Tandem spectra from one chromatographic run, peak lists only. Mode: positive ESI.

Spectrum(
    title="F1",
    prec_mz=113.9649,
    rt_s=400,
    mz=[80.932, 81.996, 82.997, 87.991, 90.947, 91.002, 92.002, 93.022, 100.008, 103.951, 104.011, 104.946, 109.942, 110.010, 110.976, 111.012, 113.965],
    intensity=[9, 16, 42, 8, 6, 100, 35, 6, 20, 7, 17, 5, 6, 7, 19, 8, 46]
)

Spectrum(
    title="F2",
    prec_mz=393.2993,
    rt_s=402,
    mz=[114.952, 121.000, 124.045, 139.010, 144.999, 149.010, 152.986, 155.945, 161.135, 167.043, 169.017, 182.044, 188.962, 190.892, 202.155, 213.163, 226.069, 247.182, 250.985, 256.985, 279.984, 288.080, 291.142, 301.045, 307.111, 311.094, 318.952, 328.878, 334.869, 336.101, 351.871, 355.260, 356.266, 374.897, 377.211, 393.298],
    intensity=[14, 9, 11, 14, 13, 11, 9, 13, 13, 11, 11, 11, 11, 10, 10, 12, 12, 11, 9, 17, 12, 12, 9, 12, 10, 12, 9, 11, 11, 11, 10, 11, 13, 18, 11, 100]
)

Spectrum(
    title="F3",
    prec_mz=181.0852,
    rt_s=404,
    mz=[95.007, 97.971, 113.963, 119.915, 123.045, 123.086, 125.094, 133.974, 136.091, 139.925, 140.962, 141.957, 142.944, 149.007, 153.023, 157.938, 157.970, 159.971, 160.975, 177.984, 181.081],
    intensity=[15, 4, 8, 11, 13, 13, 12, 15, 15, 30, 13, 18, 11, 15, 12, 11, 12, 34, 13, 8, 100]
)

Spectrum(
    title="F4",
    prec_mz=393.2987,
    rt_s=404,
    mz=[101.060, 113.060, 133.001, 139.008, 141.013, 144.994, 147.119, 149.029, 149.060, 177.030, 200.149, 236.990, 258.003, 261.014, 261.191, 262.198, 270.070, 271.090, 276.989, 277.133, 285.990, 310.967, 322.795, 329.175, 331.235, 346.930, 354.960, 355.195, 355.236, 355.279, 357.128, 373.285, 373.931, 374.195, 390.243, 393.298],
    intensity=[12, 12, 11, 9, 9, 10, 10, 10, 13, 14, 9, 10, 11, 10, 9, 11, 13, 10, 10, 12, 14, 9, 8, 8, 11, 14, 9, 9, 10, 18, 9, 11, 8, 9, 9, 100]
)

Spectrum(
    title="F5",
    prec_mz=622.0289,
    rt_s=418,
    mz=[125.992, 182.975, 186.966, 191.964, 212.916, 225.931, 227.925, 228.913, 229.921, 243.939, 247.933, 248.915, 267.942, 269.940, 270.922, 274.934, 285.952, 287.948, 289.938, 290.926, 309.950, 311.946, 329.955, 331.954, 351.960, 393.971, 413.976, 415.975, 455.986, 475.996, 477.990, 478.978, 494.005, 540.007, 558.018, 622.029],
    intensity=[1, 1, 1, 1, 2, 1, 1, 1, 1, 2, 2, 2, 2, 2, 1, 2, 1, 3, 1, 1, 2, 2, 1, 2, 2, 2, 1, 1, 2, 2, 4, 1, 1, 11, 1, 100]
)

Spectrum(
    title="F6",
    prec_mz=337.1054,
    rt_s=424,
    mz=[134.945, 151.008, 154.092, 156.040, 156.967, 166.995, 186.829, 195.043, 199.031, 211.015, 214.890, 223.037, 226.914, 247.990, 250.982, 256.116, 258.081, 263.030, 277.174, 279.028, 279.086, 284.889, 285.002, 286.894, 289.140, 292.902, 296.926, 300.203, 301.140, 307.094, 311.842, 314.855, 333.163, 335.091, 335.194, 337.104],
    intensity=[14, 11, 10, 12, 8, 19, 15, 6, 14, 8, 12, 10, 11, 10, 14, 22, 12, 14, 14, 12, 15, 12, 5, 8, 13, 10, 17, 12, 12, 6, 5, 6, 8, 10, 17, 100]
)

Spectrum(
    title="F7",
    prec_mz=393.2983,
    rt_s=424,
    mz=[95.019, 135.117, 171.991, 179.002, 181.090, 204.931, 223.092, 228.974, 229.086, 237.149, 244.014, 246.777, 246.987, 261.829, 279.154, 292.942, 317.009, 318.859, 320.772, 320.924, 331.188, 333.011, 338.056, 338.996, 351.035, 364.861, 373.272, 374.046, 377.212, 388.854, 391.130, 391.202, 393.296],
    intensity=[20, 12, 18, 25, 18, 16, 11, 18, 16, 21, 17, 7, 10, 15, 11, 15, 13, 9, 14, 6, 16, 14, 16, 18, 12, 12, 13, 11, 12, 16, 11, 11, 100]
)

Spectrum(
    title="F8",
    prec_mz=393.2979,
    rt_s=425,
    mz=[139.002, 146.107, 169.022, 172.034, 189.866, 190.031, 192.022, 192.922, 195.001, 204.887, 205.122, 218.968, 227.109, 238.883, 256.914, 258.984, 269.103, 276.956, 278.900, 284.983, 295.200, 300.061, 329.133, 331.137, 331.183, 335.086, 335.896, 340.976, 342.027, 343.958, 355.263, 357.200, 361.907, 372.911, 373.278, 393.298],
    intensity=[13, 11, 8, 11, 8, 10, 7, 12, 15, 9, 7, 8, 10, 9, 10, 9, 11, 8, 12, 13, 7, 12, 9, 8, 14, 9, 10, 14, 14, 16, 9, 7, 9, 9, 10, 100]
)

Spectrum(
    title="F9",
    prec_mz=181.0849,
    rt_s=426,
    mz=[95.086, 97.969, 97.990, 98.991, 99.951, 105.038, 109.105, 112.948, 113.971, 113.982, 123.038, 131.980, 139.926, 139.963, 140.957, 141.922, 141.963, 149.963, 155.975, 159.974, 165.092, 172.980, 181.083],
    intensity=[21, 52, 11, 22, 15, 18, 15, 14, 15, 19, 27, 16, 42, 15, 32, 16, 36, 7, 5, 41, 11, 14, 100]
)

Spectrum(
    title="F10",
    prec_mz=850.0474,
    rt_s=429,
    mz=[86.099, 115.037, 120.083, 129.104, 171.112, 187.148, 210.917, 211.074, 216.983, 220.967, 228.910, 245.934, 249.030, 249.900, 254.975, 268.012, 276.093, 299.922, 312.318, 319.931, 348.866, 402.944, 423.063, 450.068, 500.895, 570.141, 584.404, 661.740, 694.505, 754.671, 776.052, 807.999, 809.006, 831.935, 846.285, 850.046],
    intensity=[5, 4, 8, 7, 4, 4, 4, 4, 3, 4, 4, 9, 4, 6, 6, 5, 5, 4, 4, 6, 4, 4, 4, 4, 4, 4, 5, 4, 4, 4, 4, 100, 27, 4, 4, 16]
)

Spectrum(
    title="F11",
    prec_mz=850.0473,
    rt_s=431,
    mz=[125.095, 132.998, 176.094, 176.997, 182.968, 195.079, 201.126, 228.909, 238.953, 240.906, 245.937, 275.096, 283.929, 285.975, 315.940, 319.942, 335.402, 342.940, 425.073, 435.050, 437.184, 443.343, 460.761, 478.420, 599.058, 627.574, 656.551, 656.999, 662.809, 739.330, 788.030, 789.971, 807.998, 809.004, 830.960, 847.999],
    intensity=[5, 6, 5, 7, 7, 6, 5, 6, 5, 5, 9, 5, 6, 6, 6, 5, 5, 5, 5, 5, 11, 6, 5, 5, 8, 6, 5, 5, 5, 7, 9, 5, 100, 16, 5, 5]
)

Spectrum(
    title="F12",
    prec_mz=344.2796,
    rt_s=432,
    mz=[85.028, 85.963, 101.051, 116.006, 130.926, 131.007, 132.041, 133.100, 134.994, 144.108, 177.007, 180.937, 186.860, 193.195, 197.072, 207.071, 219.056, 221.052, 239.144, 247.250, 253.019, 254.980, 263.876, 271.118, 274.130, 280.939, 286.193, 305.028, 307.233, 312.945, 313.842, 324.036, 325.264, 327.267, 339.012, 344.280],
    intensity=[17, 7, 9, 9, 8, 13, 7, 7, 7, 11, 6, 9, 9, 11, 6, 12, 8, 9, 9, 17, 15, 12, 13, 9, 8, 8, 10, 7, 8, 10, 8, 10, 9, 9, 8, 100]
)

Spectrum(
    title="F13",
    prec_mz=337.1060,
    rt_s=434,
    mz=[161.038, 164.872, 165.070, 182.843, 191.024, 197.068, 202.937, 213.991, 217.996, 233.041, 243.978, 245.056, 246.927, 249.022, 271.924, 272.036, 277.095, 277.178, 279.002, 291.038, 291.067, 292.906, 296.967, 297.292, 299.128, 301.219, 303.901, 305.027, 308.905, 315.122, 318.182, 322.145, 322.945, 326.970, 335.221, 337.107],
    intensity=[8, 10, 12, 8, 10, 10, 9, 12, 20, 9, 22, 13, 10, 9, 12, 20, 9, 8, 12, 11, 8, 8, 15, 9, 18, 16, 14, 13, 15, 14, 9, 16, 12, 8, 41, 100]
)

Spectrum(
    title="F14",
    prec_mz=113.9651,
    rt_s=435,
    mz=[76.906, 81.997, 90.950, 91.003, 91.109, 91.126, 91.999, 100.009, 102.013, 104.009, 107.951, 108.959, 110.983, 111.038, 113.966],
    intensity=[8, 14, 43, 83, 4, 7, 10, 42, 16, 13, 10, 32, 13, 15, 100]
)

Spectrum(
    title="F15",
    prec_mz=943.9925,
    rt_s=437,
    mz=[100.947, 115.036, 177.051, 181.087, 196.964, 210.922, 214.877, 223.092, 231.055, 255.974, 256.966, 271.003, 293.160, 302.968, 328.902, 331.076, 356.974, 364.856, 414.974, 417.714, 472.773, 485.149, 511.714, 512.546, 523.761, 530.739, 566.769, 608.243, 631.176, 727.733, 763.475, 805.993, 818.173, 858.680, 941.504, 943.986],
    intensity=[11, 23, 13, 12, 9, 12, 12, 28, 14, 10, 10, 10, 17, 12, 10, 10, 12, 12, 10, 9, 10, 10, 9, 11, 13, 12, 11, 11, 10, 11, 12, 11, 11, 14, 11, 100]
)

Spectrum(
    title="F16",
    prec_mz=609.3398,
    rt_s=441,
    mz=[133.085, 181.052, 187.022, 256.994, 269.132, 277.174, 279.236, 283.099, 308.993, 312.973, 313.047, 353.224, 353.682, 361.819, 374.197, 382.016, 388.968, 401.215, 408.766, 418.444, 425.868, 433.050, 440.356, 446.230, 446.987, 465.482, 498.525, 545.192, 545.948, 563.721, 564.721, 598.492, 601.825, 607.330, 607.420, 609.339],
    intensity=[5, 4, 3, 3, 4, 4, 3, 3, 3, 3, 4, 4, 3, 3, 4, 4, 3, 4, 4, 4, 3, 3, 4, 3, 4, 3, 3, 3, 3, 4, 5, 4, 3, 11, 3, 100]
)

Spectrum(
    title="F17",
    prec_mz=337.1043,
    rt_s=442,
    mz=[123.998, 125.023, 137.056, 139.013, 149.012, 149.059, 149.134, 158.966, 166.978, 175.032, 177.011, 184.987, 195.100, 207.143, 212.008, 243.908, 244.990, 245.230, 253.865, 256.873, 263.005, 265.105, 275.087, 276.882, 277.116, 277.142, 279.064, 289.887, 292.890, 294.894, 295.922, 307.889, 308.886, 335.184, 335.219, 337.106],
    intensity=[2, 4, 3, 3, 6, 2, 2, 3, 4, 2, 2, 2, 2, 3, 3, 2, 3, 2, 3, 2, 3, 3, 2, 4, 2, 3, 2, 2, 2, 3, 2, 3, 3, 5, 21, 100]
)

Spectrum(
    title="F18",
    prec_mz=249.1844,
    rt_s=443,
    mz=[145.105, 148.898, 156.980, 166.019, 166.976, 167.798, 168.919, 176.982, 177.978, 184.983, 191.023, 191.073, 197.004, 197.134, 201.938, 202.976, 204.007, 207.957, 209.035, 213.068, 249.183],
    intensity=[4, 5, 6, 6, 12, 2, 5, 4, 6, 4, 6, 5, 6, 3, 5, 7, 7, 6, 6, 8, 100]
)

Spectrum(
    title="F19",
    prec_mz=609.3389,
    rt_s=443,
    mz=[123.007, 136.932, 139.003, 182.998, 187.030, 189.032, 208.036, 210.014, 219.831, 225.044, 232.882, 239.053, 252.008, 270.139, 276.812, 304.758, 311.988, 313.032, 348.710, 353.979, 371.107, 374.980, 384.909, 388.181, 389.198, 392.186, 415.139, 433.433, 490.766, 501.972, 504.416, 511.554, 532.800, 557.978, 607.342, 609.338],
    intensity=[6, 4, 8, 6, 5, 4, 5, 6, 5, 4, 5, 6, 6, 11, 4, 4, 4, 6, 5, 7, 5, 5, 4, 5, 6, 7, 4, 4, 7, 6, 5, 6, 6, 4, 9, 100]
)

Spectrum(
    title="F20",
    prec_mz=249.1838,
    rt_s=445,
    mz=[82.981, 98.977, 112.993, 119.084, 123.082, 125.027, 128.983, 130.896, 131.004, 133.017, 135.085, 145.067, 147.037, 150.941, 154.075, 166.981, 169.051, 170.052, 172.990, 177.011, 178.058, 186.018, 187.144, 188.026, 192.893, 205.116, 206.968, 207.963, 212.935, 223.147, 230.070, 236.087, 237.027, 245.291, 249.183],
    intensity=[2, 2, 3, 3, 3, 3, 2, 3, 4, 5, 8, 2, 3, 3, 3, 6, 10, 2, 2, 3, 9, 3, 1, 3, 2, 3, 3, 4, 3, 2, 3, 4, 3, 3, 100]
)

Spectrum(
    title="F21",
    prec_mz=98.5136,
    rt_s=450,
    mz=[78.002, 87.006, 88.025],
    intensity=[16, 100, 11]
)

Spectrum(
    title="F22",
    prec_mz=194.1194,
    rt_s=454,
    mz=[98.987, 107.960, 109.956, 131.002, 135.045, 135.118, 138.061, 142.900, 144.063, 146.994, 150.939, 151.949, 151.986, 152.935, 153.953, 165.011, 166.981, 169.963, 179.015, 188.973, 192.011, 194.120],
    intensity=[9, 11, 19, 7, 71, 12, 5, 10, 8, 7, 13, 19, 8, 13, 17, 11, 9, 19, 11, 14, 15, 100]
)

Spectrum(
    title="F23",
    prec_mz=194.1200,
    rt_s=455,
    mz=[83.019, 91.950, 95.056, 101.952, 107.963, 108.966, 109.958, 131.006, 132.959, 133.090, 134.010, 135.046, 135.084, 136.050, 147.003, 148.945, 149.014, 151.942, 152.892, 153.948, 154.946, 155.973, 163.080, 167.071, 168.873, 169.966, 171.960, 173.068, 177.913, 178.990, 182.141, 182.996, 194.121],
    intensity=[10, 11, 9, 17, 9, 9, 12, 8, 11, 7, 4, 62, 12, 6, 13, 8, 18, 21, 8, 16, 9, 11, 13, 21, 6, 18, 16, 14, 14, 8, 17, 16, 100]
)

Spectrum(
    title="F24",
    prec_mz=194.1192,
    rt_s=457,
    mz=[95.085, 98.980, 107.963, 125.026, 125.945, 132.997, 134.964, 135.044, 136.047, 138.072, 139.067, 142.083, 151.949, 153.001, 153.949, 164.986, 166.981, 167.023, 168.986, 170.994, 171.960, 194.120],
    intensity=[13, 11, 24, 12, 7, 15, 8, 27, 32, 13, 11, 13, 29, 16, 15, 21, 9, 13, 8, 10, 13, 100]
)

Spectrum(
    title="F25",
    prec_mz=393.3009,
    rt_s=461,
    mz=[80.951, 99.984, 131.004, 143.070, 149.023, 153.023, 155.004, 160.030, 196.859, 205.123, 208.857, 213.153, 224.053, 243.116, 248.955, 258.823, 274.957, 277.049, 282.966, 288.912, 289.055, 301.063, 304.983, 310.077, 311.238, 312.915, 314.842, 315.166, 323.122, 327.963, 328.012, 328.087, 334.970, 351.101, 351.869, 393.299],
    intensity=[16, 29, 19, 12, 12, 15, 11, 9, 14, 15, 12, 11, 10, 14, 14, 10, 18, 18, 14, 10, 12, 15, 15, 11, 11, 13, 12, 12, 12, 12, 10, 14, 12, 17, 17, 100]
)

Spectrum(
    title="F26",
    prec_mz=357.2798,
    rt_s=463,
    mz=[77.007, 84.094, 97.068, 107.087, 121.106, 133.104, 135.121, 146.108, 147.118, 149.135, 155.088, 159.114, 161.140, 163.150, 173.104, 175.154, 183.119, 187.152, 187.890, 200.160, 207.135, 215.181, 220.918, 221.159, 229.195, 231.057, 247.166, 249.187, 262.200, 264.028, 275.192, 301.213, 321.260, 338.766, 340.265, 357.279],
    intensity=[8, 10, 11, 8, 11, 8, 22, 9, 14, 21, 7, 14, 11, 10, 8, 14, 9, 13, 8, 7, 10, 21, 8, 19, 12, 7, 24, 10, 7, 8, 9, 7, 15, 9, 10, 100]
)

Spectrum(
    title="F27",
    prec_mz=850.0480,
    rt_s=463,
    mz=[125.098, 171.022, 175.993, 203.129, 213.928, 216.955, 222.126, 232.853, 241.130, 247.933, 258.972, 281.022, 311.267, 319.929, 411.941, 412.909, 451.520, 457.306, 491.597, 509.124, 536.252, 536.769, 553.061, 563.977, 577.353, 592.759, 675.984, 690.003, 696.990, 788.925, 805.035, 808.000, 808.999, 815.464, 847.514, 850.040],
    intensity=[12, 9, 15, 8, 8, 11, 13, 15, 10, 9, 8, 12, 12, 8, 8, 8, 11, 8, 10, 8, 9, 13, 8, 8, 13, 8, 37, 8, 9, 9, 10, 100, 34, 9, 10, 31]
)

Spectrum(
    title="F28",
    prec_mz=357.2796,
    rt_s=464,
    mz=[80.949, 95.048, 109.104, 113.062, 133.106, 141.091, 143.085, 155.978, 161.133, 169.112, 174.160, 181.127, 183.067, 192.992, 201.159, 213.128, 214.040, 214.129, 215.175, 216.182, 217.914, 222.153, 235.181, 241.077, 243.167, 247.254, 256.934, 261.190, 265.109, 275.203, 315.858, 317.180, 330.208, 337.024, 339.226, 357.277],
    intensity=[7, 9, 8, 8, 12, 8, 7, 7, 8, 9, 11, 8, 8, 7, 7, 7, 7, 7, 13, 7, 7, 9, 10, 7, 13, 8, 8, 11, 8, 14, 7, 7, 13, 8, 7, 100]
)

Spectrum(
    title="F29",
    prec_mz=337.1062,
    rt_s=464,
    mz=[98.982, 131.005, 132.998, 145.067, 146.056, 168.974, 185.138, 203.018, 221.036, 222.827, 231.017, 241.896, 250.127, 255.048, 264.928, 266.070, 267.791, 277.064, 279.146, 290.917, 294.999, 299.897, 312.116, 312.936, 319.229, 324.060, 332.213, 333.271, 335.224, 337.105],
    intensity=[11, 9, 6, 6, 9, 4, 9, 6, 4, 3, 10, 7, 12, 5, 10, 7, 7, 6, 10, 7, 6, 6, 9, 8, 8, 11, 5, 3, 8, 100]
)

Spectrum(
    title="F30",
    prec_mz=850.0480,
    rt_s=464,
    mz=[135.120, 155.000, 176.933, 183.953, 208.148, 211.037, 233.069, 243.947, 246.920, 249.936, 270.922, 275.824, 286.928, 299.938, 300.967, 308.215, 355.213, 403.911, 405.868, 437.193, 451.955, 464.758, 516.221, 543.971, 554.872, 564.866, 578.675, 662.247, 675.977, 696.010, 740.368, 767.019, 807.999, 809.004, 824.648, 850.041],
    intensity=[6, 6, 5, 7, 6, 7, 5, 6, 6, 8, 6, 5, 6, 6, 6, 5, 6, 5, 5, 9, 8, 6, 5, 5, 6, 5, 5, 7, 10, 5, 5, 7, 100, 10, 6, 16]
)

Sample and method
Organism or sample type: Mus musculus
MS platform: maXis 4G
Preparation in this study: Plasma extracted with 100% methanol, lyophilized, resuspended in 50:50 methanol:water; undiluted and 10x dilution injected; LC-MS/MS on maXis 4G qTOF.
Study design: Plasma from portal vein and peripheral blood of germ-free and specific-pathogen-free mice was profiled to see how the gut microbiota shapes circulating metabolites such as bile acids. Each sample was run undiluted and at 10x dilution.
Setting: specific-pathogen-free
Material: portal vein blood plasma
Dose: 10x dilution
Extract: methanol
Data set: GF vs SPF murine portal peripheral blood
